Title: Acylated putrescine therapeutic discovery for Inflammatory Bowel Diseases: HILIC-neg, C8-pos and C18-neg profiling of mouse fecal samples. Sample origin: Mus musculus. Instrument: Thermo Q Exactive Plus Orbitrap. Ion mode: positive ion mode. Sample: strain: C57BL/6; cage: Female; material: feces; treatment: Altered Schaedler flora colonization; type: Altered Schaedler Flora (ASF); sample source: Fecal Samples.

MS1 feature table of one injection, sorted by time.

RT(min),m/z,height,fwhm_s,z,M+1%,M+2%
8.40,789.253,5.9e5,10,-,-,-
8.40,665.741,4.9e5,8,-,-,-
8.40,700.488,2.6e5,4,1,38,-
8.41,596.198,7.5e5,8,2,38,-
8.41,584.561,2.3e5,4,-,-,-
8.41,493.422,7.8e5,3,1,41,-
8.41,654.735,7.0e5,7,2,45,-
8.41,584.501,5.8e5,7,-,-,-
8.41,643.477,5.1e5,7,-,-,-
8.41,654.483,4.8e5,7,1,41,-
8.41,852.292,4.6e5,8,-,-,-
8.41,796.592,3.9e5,4,-,-,-
8.41,606.543,3.0e5,4,1,41,-
8.41,867.302,2.6e5,7,-,-,-
8.41,488.467,4.2e5,3,-,-,-
8.41,552.430,3.4e5,11,-,-,-
8.41,551.504,2.9e5,5,-,-,-
8.41,866.633,2.4e5,6,-,-,-
8.41,471.440,2.3e5,3,-,-,-
8.42,595.947,5.6e5,8,2,102,-
8.42,654.985,5.1e5,7,-,-,-
8.42,789.588,3.2e5,10,-,-,-
8.42,611.464,3.1e5,5,1,38,-
8.42,727.572,2.6e5,4,1,47,-
8.42,713.271,2.4e5,6,2,66,-
8.42,583.451,2.4e5,8,-,-,-
8.43,585.443,4.9e5,6,-,-,-
8.43,866.968,4.1e5,6,-,-,-
8.43,965.617,3.3e5,4,-,-,-
8.43,788.585,6.5e5,8,3,130,-
8.43,837.952,4.5e5,8,-,-,-
8.43,279.232,2.9e5,6,1,23,-
8.44,585.192,7.4e5,8,-,-,-
8.44,643.728,7.3e5,7,2,49,-
8.44,691.007,2.7e5,6,1,36,-
8.44,606.509,2.3e5,4,-,-,-
8.44,774.244,1.0e6,8,1,17,-
8.44,643.979,6.3e5,7,2,43,-
8.44,574.686,3.8e5,6,-,-,-
8.44,691.258,3.8e5,7,2,60,-
8.44,851.958,3.2e5,8,-,-,-
8.45,962.817,1.2e6,3,1,67,26
8.45,774.578,7.1e5,9,-,-,-
8.45,584.940,7.1e5,7,-,-,-
8.45,659.522,2.3e5,4,1,51,-
8.45,633.474,2.2e5,5,-,-,-
8.45,837.617,5.2e5,8,-,-,-
8.45,546.489,4.7e5,4,1,45,-
8.45,572.504,3.5e5,4,1,54,-
8.45,702.265,3.1e5,5,-,-,-
8.45,680.753,2.4e5,7,-,-,-
8.45,916.000,2.2e5,5,-,-,-
8.45,760.237,7.0e5,7,-,-,-
8.45,810.733,4.9e5,4,1,54,22
8.45,708.463,4.8e5,4,1,37,-
8.45,852.627,3.4e5,9,3,79,-
8.45,680.001,3.3e5,6,-,-,-
8.45,585.692,3.3e5,6,-,-,-
8.46,770.569,8.6e5,5,1,46,15
8.46,773.909,7.8e5,9,1,62,-
8.46,632.471,6.8e5,6,2,85,-
8.46,621.464,6.6e5,6,1,28,-
8.46,518.456,3.6e5,4,-,-,-
8.46,838.286,2.5e5,5,-,-,-
8.47,632.722,7.9e5,8,2,42,-
8.47,822.607,4.3e5,9,-,-,-
8.47,691.509,3.6e5,10,-,-,-
8.47,759.903,1.1e6,9,-,-,-
8.47,621.966,7.1e5,6,-,-,-
8.47,680.252,4.2e5,8,-,-,-
8.48,807.573,1.1e6,4,-,-,-
8.48,574.185,1.0e6,8,-,-,-
8.48,621.715,9.1e5,8,2,53,-
8.48,573.934,8.8e5,7,2,81,-
8.48,837.283,3.9e5,7,-,-,-
8.48,680.505,3.4e5,9,-,-,-
8.49,828.552,2.5e5,3,-,-,-
8.49,585.504,2.2e5,8,-,-,-
8.49,512.504,2.3e5,6,1,41,-
8.49,822.942,6.4e5,8,3,79,-
8.49,515.413,4.4e5,4,-,-,-
8.49,395.367,3.3e5,6,1,31,-
8.50,532.439,1.0e6,5,1,34,-
8.50,669.245,5.5e5,7,2,60,-
8.50,807.932,5.3e5,8,3,122,-
8.50,668.995,3.7e5,7,1,38,-
8.50,808.935,2.7e5,6,-,-,-
8.50,885.981,2.6e5,5,3,104,-
8.50,537.395,7.6e5,4,1,31,-
8.50,796.525,2.9e5,3,-,-,-
8.51,696.650,7.4e5,4,1,57,17
8.51,865.529,7.3e5,3,1,51,-
8.51,658.239,6.4e5,8,-,-,-
8.51,577.519,4.7e5,6,-,-,-
8.51,546.455,3.1e5,5,-,-,-
8.51,754.469,2.2e5,3,-,-,-
8.51,562.518,1.1e6,6,1,40,-
8.51,848.539,1.1e6,3,1,42,14
8.51,610.959,6.7e5,8,-,-,-
8.51,760.486,4.1e5,4,1,52,-
8.51,854.575,3.8e5,5,1,51,-
8.51,398.762,3.5e5,3,2,40,-
8.51,837.549,2.3e5,3,1,49,-
8.52,886.651,3.1e5,5,-,-,-
8.52,610.709,8.1e5,8,2,50,-
8.52,666.640,2.8e5,4,1,42,-
8.52,692.558,2.6e5,4,-,-,-
8.52,822.457,2.5e5,4,-,-,-
8.52,716.775,2.4e5,3,-,-,-
8.53,540.535,1.0e6,6,1,44,-
8.53,610.458,5.5e5,9,-,-,-
8.53,808.600,4.1e5,8,-,-,-
8.53,871.305,2.5e5,5,3,137,-
8.53,669.496,4.7e5,8,-,-,-
8.53,740.521,4.5e5,3,-,-,-
8.53,717.027,2.6e5,1,-,-,-
8.53,764.557,2.2e5,5,1,44,-
8.54,657.988,4.7e5,9,2,98,-
8.54,872.539,2.5e5,3,1,46,-
8.54,599.449,4.5e5,7,2,105,-
8.54,706.271,2.2e5,3,-,-,-
8.55,647.232,7.6e5,7,-,-,-
8.55,648.497,4.4e5,4,1,31,-
8.55,658.740,2.9e5,7,-,-,-
8.55,793.257,6.5e5,8,3,130,-
8.55,586.519,3.0e5,6,-,-,-
8.55,694.762,3.0e5,9,-,-,-
8.55,766.559,2.4e5,4,1,47,-
8.55,564.536,2.3e5,3,-,-,-
8.56,538.519,7.2e5,4,1,37,-
8.56,626.636,6.8e5,3,-,-,-
8.56,586.438,5.4e5,4,1,47,-
8.56,728.619,4.2e5,4,1,66,18
8.56,871.975,3.0e5,7,-,-,-
8.56,560.501,2.5e5,7,-,-,-
8.56,599.702,7.4e5,9,2,44,-
8.56,856.630,3.4e5,6,3,116,-
8.57,646.981,4.6e5,8,2,115,-
8.57,794.260,3.0e5,7,-,-,-
8.57,582.509,8.9e5,4,1,36,-
8.57,594.509,3.7e5,3,1,50,-
8.57,647.734,3.2e5,8,-,-,-
8.57,673.551,2.8e5,3,1,59,-
8.57,587.465,1.2e6,5,1,41,7
8.57,778.582,9.2e5,9,1,55,-
8.57,588.946,8.0e5,7,-,-,-
8.57,623.386,4.8e5,3,1,38,-
8.57,568.565,4.7e5,3,1,44,-
8.57,615.498,4.5e5,4,1,48,14
8.57,841.955,3.2e5,7,3,151,-
8.57,705.769,3.1e5,7,-,-,-
8.57,705.522,2.5e5,6,2,100,-
8.57,585.565,2.2e5,3,-,-,-
8.58,588.445,6.6e5,9,-,-,-
8.58,793.926,5.5e5,9,-,-,-
8.58,599.466,3.0e5,3,1,56,-
8.58,891.322,2.4e5,7,-,-,-
8.58,589.197,3.8e5,8,-,-,-
8.59,584.561,4.9e5,3,-,-,-
8.59,601.495,2.2e5,4,-,-,-
8.59,746.569,1.3e6,5,1,45,12
8.59,779.250,8.7e5,7,1,10,-
8.59,538.539,4.1e5,4,1,21,-
8.59,606.543,4.1e5,4,-,-,-
8.59,827.948,3.9e5,7,-,-,-
8.59,777.549,2.5e5,4,1,35,-
8.59,752.559,2.4e5,3,1,58,-
8.60,704.523,2.9e5,6,-,-,-
8.60,683.505,2.8e5,6,2,123,-
8.61,537.536,1.1e6,4,-,-,-
8.61,588.696,9.1e5,8,-,-,-
8.61,625.470,5.2e5,7,-,-,-
8.61,635.975,4.5e5,10,2,118,-
8.61,673.251,2.2e5,9,-,-,-
8.61,636.226,7.1e5,9,-,-,-
8.61,683.756,4.0e5,8,-,-,-
8.61,827.280,3.3e5,9,3,169,-
8.61,828.282,2.8e5,6,-,-,-
8.61,636.727,2.6e5,7,-,-,-
8.62,625.219,7.1e5,9,2,43,-
8.62,695.013,3.3e5,7,-,-,-
8.63,624.968,4.9e5,8,-,-,-
8.63,672.749,4.5e5,8,-,-,-
8.63,672.498,3.1e5,7,2,129,-
8.63,890.988,2.4e5,7,-,-,-
8.64,812.603,3.4e5,4,1,53,-
8.66,579.518,3.0e5,4,-,-,-
8.66,742.538,7.3e5,5,1,51,-
8.66,409.383,4.6e5,6,1,34,-
8.66,625.424,2.6e5,6,-,-,-
8.66,583.470,2.6e5,4,1,39,-
8.66,543.477,2.2e5,4,-,-,-
8.66,561.488,7.6e5,3,1,37,-
8.66,874.554,4.5e5,4,1,62,18
8.66,891.545,3.0e5,5,1,53,-
8.66,411.770,2.3e5,3,2,67,-
8.67,578.514,7.2e5,3,-,-,-
8.67,614.213,5.8e5,9,2,62,-
8.67,613.962,4.7e5,9,2,104,-
8.67,718.574,4.5e5,5,1,44,-
8.67,661.993,4.0e5,8,2,46,-
8.67,662.245,2.4e5,7,-,-,-
8.67,693.526,3.6e5,4,-,-,-
8.67,824.539,2.7e5,4,1,40,-
8.68,756.551,1.1e6,4,1,45,-
8.68,812.938,5.7e5,9,-,-,-
8.68,650.987,4.4e5,8,-,-,-
8.68,766.538,3.6e5,3,1,49,-
8.68,661.492,3.9e5,8,-,-,-
8.69,692.522,8.1e5,4,-,-,-
8.69,661.743,4.9e5,9,-,-,-
8.69,880.591,3.8e5,5,1,53,22
8.69,813.272,3.6e5,9,-,-,-
8.69,709.272,2.9e5,5,-,-,-
8.69,674.512,2.6e5,4,1,40,-
8.69,790.640,8.9e5,4,1,54,16
8.69,797.929,7.4e5,8,3,120,-
8.69,650.736,5.6e5,8,1,12,-
8.69,650.485,5.0e5,8,1,25,-
8.69,603.535,3.1e5,4,1,42,-
8.69,861.637,2.9e5,8,1,35,-
8.69,737.579,2.9e5,3,-,-,-
8.69,850.252,2.3e5,3,1,81,63
8.70,602.955,6.9e5,8,1,23,-
8.70,798.932,3.9e5,9,-,-,-
8.70,651.237,2.4e5,6,-,-,-
8.70,861.972,2.4e5,5,-,-,-
8.71,698.266,2.9e5,7,-,-,-
8.71,861.303,2.2e5,7,1,75,-
8.72,798.597,6.7e5,10,-,-,-
8.72,603.458,6.0e5,9,-,-,-
8.72,904.591,5.1e5,4,1,53,17
8.72,846.626,2.6e5,7,3,144,-
8.72,383.367,1.0e6,5,1,33,-
8.72,603.206,8.5e5,9,2,40,-
8.72,639.730,5.4e5,8,-,-,-
8.72,599.407,4.9e5,4,1,42,-
8.73,803.564,3.1e5,3,1,50,-
8.73,564.535,2.3e5,8,1,45,-
8.73,731.607,2.8e5,4,-,-,-
8.73,847.296,2.6e5,9,-,-,-
8.73,523.472,2.2e5,5,1,39,-
8.74,687.259,3.5e5,9,2,52,-
8.74,613.428,2.3e5,4,1,35,-
8.74,591.440,2.3e5,5,1,32,-
8.74,687.009,2.4e5,6,2,127,-
8.74,832.620,3.2e5,7,-,-,-
8.75,563.465,7.9e5,6,1,35,-
8.75,629.454,7.6e5,4,-,-,-
8.75,622.540,6.4e5,5,1,43,-
8.75,615.487,6.1e5,5,1,15,-
8.75,639.980,4.8e5,9,-,-,-
8.75,558.509,4.0e5,5,-,-,-
8.75,628.974,4.0e5,7,-,-,-
8.75,627.535,3.8e5,7,1,41,-
8.75,526.519,2.7e5,4,1,37,-
8.75,640.231,2.5e5,8,-,-,-
8.75,790.575,2.5e5,4,1,62,-
8.75,730.538,2.4e5,4,1,51,-
8.75,629.225,2.2e5,7,-,-,-
8.76,748.527,5.5e5,3,1,49,-
8.76,792.595,3.7e5,5,-,-,-
8.76,630.458,3.2e5,5,-,-,-
8.77,583.451,1.2e6,4,1,50,14
8.77,628.472,3.8e5,9,-,-,-
8.77,637.458,3.0e5,4,-,-,-
8.77,831.952,2.6e5,9,3,155,-
8.77,628.723,4.9e5,9,-,-,-
8.78,662.513,2.2e5,5,1,53,-
8.78,796.585,5.0e5,4,1,56,-
8.78,676.253,3.9e5,7,-,-,-
8.78,682.540,2.7e5,5,-,-,-
8.78,817.944,5.2e5,9,-,-,-
8.78,687.493,3.5e5,4,1,57,26
8.78,676.002,2.4e5,8,2,129,-
8.78,712.526,2.2e5,7,-,-,-
8.79,817.276,5.2e5,9,-,-,-
8.80,601.479,1.0e6,4,1,42,9
8.80,665.498,3.5e5,9,-,-,-
8.81,596.524,6.5e5,4,1,40,12
8.81,867.544,2.7e5,3,1,57,-
8.81,617.967,6.2e5,9,-,-,-
8.81,665.246,4.6e5,9,2,59,-
8.82,817.610,7.3e5,7,-,-,-
8.82,537.488,3.1e5,7,-,-,-
8.82,700.527,1.1e6,4,1,40,13
8.82,850.555,4.9e5,2,1,50,15
8.82,788.555,3.6e5,3,1,52,-
8.82,654.740,2.9e5,6,-,-,-
8.82,702.021,2.4e5,6,-,-,-
8.83,664.996,2.9e5,7,-,-,-
8.83,832.582,2.2e5,4,1,80,-
8.83,617.716,7.3e5,8,2,56,-
8.84,744.589,9.5e5,4,1,47,13
8.84,643.483,4.1e5,3,-,-,-
8.84,746.510,2.4e5,3,-,-,-
8.84,658.540,1.4e6,4,1,45,15
8.84,725.530,1.3e6,3,1,28,-
8.84,663.495,1.0e6,4,1,45,-
8.84,617.467,6.2e5,9,-,-,-
8.84,865.973,2.7e5,4,3,118,-
8.84,693.563,2.7e5,6,-,-,-
8.85,692.404,7.8e5,4,2,79,-
8.85,660.577,5.4e5,6,-,-,-
8.85,654.239,5.2e5,7,-,-,-
8.85,818.279,3.4e5,7,-,-,-
8.85,690.511,2.4e5,3,-,-,-
8.85,779.562,2.3e5,5,-,-,-
8.85,679.755,4.0e5,3,-,-,-
8.85,712.774,3.1e5,1,-,-,-
8.86,366.139,6.3e5,6,-,-,-
8.86,678.544,4.3e5,3,1,46,-
8.86,654.489,4.1e5,7,-,-,-
8.86,642.981,3.5e5,6,1,39,-
8.86,632.727,2.8e5,7,-,-,-
8.86,906.605,2.6e5,3,1,51,-
8.86,851.632,3.1e5,6,-,-,-
8.86,692.561,2.4e5,5,-,-,-
8.86,707.482,2.3e5,4,1,50,-
8.86,683.502,4.6e5,5,1,39,-
8.86,701.769,2.8e5,7,-,-,-
8.87,650.562,1.2e6,5,-,-,-
8.87,643.232,4.3e5,7,-,-,-
8.87,566.551,4.1e5,4,1,48,-
8.87,701.464,3.5e5,4,-,-,-
8.87,628.589,2.4e5,2,-,-,-
8.87,716.617,2.2e5,4,-,-,-
8.87,809.603,7.0e5,3,-,-,-
8.87,690.763,3.5e5,6,2,51,-
8.87,653.989,3.2e5,8,-,-,-
8.87,690.604,2.9e5,3,-,-,-
8.87,679.504,2.7e5,2,1,46,-
8.88,691.014,3.6e5,4,-,-,-
8.88,782.595,2.8e5,3,1,59,-
8.88,851.967,2.3e5,5,-,-,-
8.88,774.541,2.3e5,3,1,65,-
8.88,837.625,2.2e5,9,-,-,-
8.89,680.006,2.6e5,9,-,-,-
8.89,900.666,2.3e5,5,-,-,-
8.89,732.588,2.3e5,5,-,-,-
8.89,680.258,2.3e5,3,-,-,-
8.89,631.976,4.6e5,8,1,34,-
8.90,423.398,3.0e5,3,1,33,-
8.90,851.298,2.2e5,7,-,-,-
8.90,584.525,1.2e6,4,1,37,-
8.90,632.227,8.0e5,8,-,-,-
8.90,794.610,7.8e5,6,1,48,-
8.90,842.671,5.5e5,4,1,52,25
8.90,836.957,5.1e5,6,3,96,-
8.90,772.629,4.4e5,3,1,49,-
8.90,598.540,2.4e5,4,1,36,-
8.90,864.653,8.8e5,4,1,58,-
8.90,748.584,5.5e5,4,1,39,13
8.90,799.604,2.8e5,4,1,33,-
8.91,705.412,6.9e5,3,2,69,-
8.91,589.480,9.1e5,5,1,38,8
8.91,669.001,2.7e5,9,-,-,-
8.92,826.638,3.7e5,4,1,42,-
8.92,798.600,4.8e5,6,-,-,-
8.93,668.750,3.9e5,5,-,-,-
8.93,834.600,6.1e5,4,1,53,-
8.93,804.655,2.6e5,5,1,46,-
8.94,385.382,2.3e5,6,1,34,-
8.94,397.383,1.2e6,5,1,32,5
8.94,601.423,1.0e6,6,1,45,-
8.94,613.423,4.6e5,5,1,44,-
8.94,836.622,3.8e5,9,-,-,-
8.95,622.540,2.6e5,4,1,43,-
8.95,610.485,2.4e5,7,1,52,-
8.95,750.543,1.2e6,4,1,48,22
8.95,792.589,6.2e5,5,1,59,-
8.95,361.327,5.1e5,8,1,13,-
8.95,627.496,5.0e5,4,1,38,10
8.95,572.525,2.8e5,6,-,-,-
8.95,657.994,2.7e5,6,-,-,-
8.95,668.499,2.4e5,4,-,-,-
8.96,523.509,4.9e5,4,-,-,-
8.96,577.480,4.4e5,5,1,42,-
8.96,563.503,3.7e5,4,1,40,-
8.96,381.297,3.4e5,9,1,31,-
8.96,540.535,1.2e6,4,1,33,-
8.97,408.308,5.9e5,16,-,-,-
8.97,657.743,3.6e5,7,2,49,-
8.97,545.491,2.8e5,4,-,-,-
8.97,657.494,2.4e5,5,-,-,-
8.97,412.777,2.2e5,4,-,-,-
8.98,876.570,4.3e5,4,1,55,20
8.98,353.266,4.1e5,9,1,26,-
8.98,449.154,3.3e5,6,-,-,-
8.98,238.067,2.7e5,15,-,-,-
8.98,647.238,2.3e5,8,-,-,-
8.98,580.530,2.2e5,3,-,-,-
8.98,893.560,2.6e5,4,1,63,-
8.98,789.609,7.3e5,4,-,-,-
8.98,718.574,6.2e5,3,1,46,-
8.98,306.276,4.1e5,7,1,24,-
8.99,726.543,7.6e5,5,1,40,13
8.99,720.590,7.1e5,4,1,45,9
8.99,770.605,5.8e5,5,1,50,-
8.99,676.527,4.2e5,3,1,30,-
